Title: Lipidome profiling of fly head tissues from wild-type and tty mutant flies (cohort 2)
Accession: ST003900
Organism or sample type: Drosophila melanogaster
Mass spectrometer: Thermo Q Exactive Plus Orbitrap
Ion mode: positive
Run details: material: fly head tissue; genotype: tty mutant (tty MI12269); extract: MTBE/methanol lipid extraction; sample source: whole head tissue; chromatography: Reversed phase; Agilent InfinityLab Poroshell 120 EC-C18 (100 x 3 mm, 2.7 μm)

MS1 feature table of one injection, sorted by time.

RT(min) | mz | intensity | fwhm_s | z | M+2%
22.56 | 426.967 | 4.0e5 | 29 | - | -
22.56 | 570.970 | 2.6e5 | 24 | 2 | -
22.56 | 812.934 | 2.1e5 | 29 | - | -
22.56 | 576.935 | 1.9e5 | 24 | - | -
22.56 | 374.993 | 1.4e5 | 15 | - | -
22.56 | 432.964 | 1.3e6 | 31 | - | -
22.56 | 730.931 | 5.9e5 | 27 | 1 | -
22.56 | 302.045 | 5.0e5 | 27 | - | -
22.56 | 529.969 | 4.0e5 | 22 | 1 | 16
22.56 | 567.962 | 3.4e5 | 19 | - | -
22.56 | 796.956 | 3.1e5 | 24 | - | -
22.56 | 649.965 | 1.6e5 | 17 | 2 | -
22.57 | 318.025 | 8.6e5 | 32 | 1 | -
22.57 | 361.065 | 5.9e5 | 31 | 1 | 17
22.57 | 301.008 | 5.8e5 | 38 | - | -
22.57 | 616.952 | 2.3e5 | 25 | - | -
22.58 | 592.931 | 1.6e5 | 21 | - | -
22.58 | 303.077 | 1.4e5 | 20 | - | -
22.58 | 455.954 | 1.3e5 | 18 | - | -
22.59 | 458.963 | 7.1e5 | 48 | - | -
22.59 | 450.920 | 4.3e5 | 37 | - | -
22.59 | 319.018 | 4.0e5 | 38 | - | -
22.59 | 321.052 | 3.3e5 | 29 | 1 | 17
22.59 | 557.967 | 2.9e5 | 25 | - | -
22.59 | 460.035 | 1.9e5 | 23 | - | -
22.59 | 609.465 | 1.3e5 | 15 | - | -
22.60 | 339.970 | 1.2e6 | 51 | - | -
22.60 | 474.974 | 5.7e5 | 34 | - | -
22.60 | 434.942 | 4.0e5 | 31 | - | -
22.60 | 608.909 | 1.8e5 | 32 | - | -
22.60 | 303.048 | 1.5e5 | 25 | - | -
22.60 | 568.463 | 1.4e5 | 11 | - | -
22.60 | 556.977 | 1.3e5 | 42 | - | -
22.61 | 736.948 | 8.1e5 | 43 | - | -
22.61 | 458.997 | 2.7e5 | 28 | - | -
22.61 | 657.953 | 1.7e5 | 23 | - | -
22.61 | 433.967 | 1.6e5 | 20 | - | -
22.61 | 619.960 | 1.5e5 | 48 | - | -
22.61 | 526.960 | 1.5e5 | 13 | - | -
22.62 | 530.470 | 1.8e5 | 16 | - | -
